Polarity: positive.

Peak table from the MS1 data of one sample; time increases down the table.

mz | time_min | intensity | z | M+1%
560.508 | 15.26 | 7.1e1 | - | -
537.521 | 15.26 | 5.9e1 | - | -
672.629 | 15.26 | 5.0e1 | - | -
600.552 | 15.26 | 5.0e1 | - | -
525.517 | 15.26 | 4.2e1 | - | -
114.017 | 15.26 | 3.6e1 | - | -
165.995 | 15.27 | 5.9e1 | - | -
609.607 | 15.27 | 5.0e1 | - | -
716.704 | 15.27 | 2.4e1 | - | -
699.673 | 15.27 | 2.1e1 | - | -
724.693 | 15.27 | 1.6e1 | - | -
610.611 | 15.28 | 7.8e1 | - | -
660.629 | 15.28 | 6.3e1 | - | -
586.536 | 15.28 | 5.3e1 | - | -
637.654 | 15.28 | 3.9e1 | - | -
602.566 | 15.29 | 7.4e1 | - | -
649.648 | 15.29 | 5.4e1 | - | -
644.594 | 15.29 | 5.2e1 | - | -
516.417 | 15.29 | 1.7e1 | - | -
101.507 | 15.30 | 5.1e1 | - | -
147.946 | 15.30 | 1.8e1 | - | -
620.616 | 15.31 | 9.2e1 | - | -
579.557 | 15.31 | 5.0e1 | - | -
688.680 | 15.31 | 4.1e1 | - | -
654.652 | 15.31 | 2.4e1 | - | -
185.987 | 15.31 | 1.7e1 | - | -
186.983 | 15.31 | 8.4e1 | - | -
559.135 | 15.31 | 8.2e1 | - | -
115.967 | 15.31 | 7.4e1 | - | -
634.632 | 15.31 | 6.9e1 | - | -
676.671 | 15.31 | 5.7e1 | - | -
561.518 | 15.31 | 4.7e1 | - | -
712.686 | 15.31 | 2.3e1 | - | -
144.986 | 15.32 | 7.4e1 | - | -
700.667 | 15.32 | 3.2e1 | - | -
520.482 | 15.33 | 6.9e1 | - | -
427.298 | 15.33 | 5.7e1 | - | -
535.508 | 15.33 | 4.2e1 | - | -
514.534 | 15.33 | 2.4e1 | - | -
585.495 | 15.33 | 1.3e1 | - | -
594.599 | 15.34 | 9.1e1 | - | -
644.610 | 15.34 | 6.6e1 | - | -
506.470 | 15.34 | 5.7e1 | - | -
542.557 | 15.34 | 4.1e1 | - | -
101.967 | 15.34 | 1.6e1 | - | -
596.606 | 15.35 | 7.1e1 | - | -
565.554 | 15.35 | 6.7e1 | - | -
662.651 | 15.35 | 5.1e1 | - | -
586.526 | 15.35 | 5.0e1 | - | -
509.486 | 15.35 | 3.8e1 | - | -
726.673 | 15.35 | 1.8e1 | - | -
580.575 | 15.36 | 9.4e1 | - | -
608.612 | 15.36 | 9.4e1 | - | -
520.491 | 15.36 | 8.7e1 | - | -
345.247 | 15.36 | 8.0e1 | - | -
589.529 | 15.36 | 3.1e1 | - | -
497.483 | 15.36 | 2.6e1 | - | -
113.964 | 15.36 | 2.6e1 | - | -
125.982 | 15.36 | 1.8e1 | - | -
588.546 | 15.37 | 8.1e1 | - | -
582.595 | 15.37 | 7.9e1 | - | -
646.629 | 15.37 | 6.8e1 | - | -
593.597 | 15.37 | 5.8e1 | - | -
523.514 | 15.37 | 5.2e1 | - | -
158.971 | 15.37 | 3.6e1 | - | -
714.680 | 15.37 | 2.4e1 | - | -
100.013 | 15.38 | 6.2e1 | - | -
226.957 | 15.38 | 2.2e1 | - | -
452.415 | 15.38 | 2.2e1 | - | -
100.957 | 15.38 | 2.2e1 | - | -
145.960 | 15.39 | 6.7e1 | - | -
615.559 | 15.39 | 3.4e1 | - | -
138.992 | 15.39 | 2.4e1 | - | -
636.643 | 15.40 | 8.4e1 | - | -
658.625 | 15.40 | 5.6e1 | - | -
647.634 | 15.40 | 4.3e1 | - | -
732.725 | 15.40 | 2.6e1 | - | -
117.963 | 15.40 | 2.5e1 | - | -
692.719 | 15.41 | 4.4e1 | - | -
454.440 | 15.41 | 3.6e1 | - | -
156.997 | 15.41 | 1.9e1 | - | -
496.485 | 15.42 | 8.7e1 | - | -
610.617 | 15.42 | 8.2e1 | - | -
628.578 | 15.42 | 5.3e1 | - | -
313.909 | 15.42 | 2.3e1 | - | -
618.599 | 15.42 | 8.8e1 | - | -
508.493 | 15.42 | 8.7e1 | - | -
492.452 | 15.42 | 4.4e1 | - | -
637.619 | 15.42 | 4.2e1 | - | -
587.538 | 15.42 | 4.1e1 | - | -
659.615 | 15.42 | 3.2e1 | - | -
103.958 | 15.42 | 2.1e1 | - | -
543.457 | 15.42 | 1.4e1 | - | -
713.635 | 15.42 | 1.2e1 | - | -
125.975 | 15.42 | 1.1e1 | - | -
142.993 | 15.43 | 6.1e1 | - | -
452.421 | 15.43 | 2.9e1 | - | -
687.641 | 15.43 | 2.7e1 | - | -
183.968 | 15.43 | 2.3e1 | - | -
632.613 | 15.44 | 9.3e1 | - | -
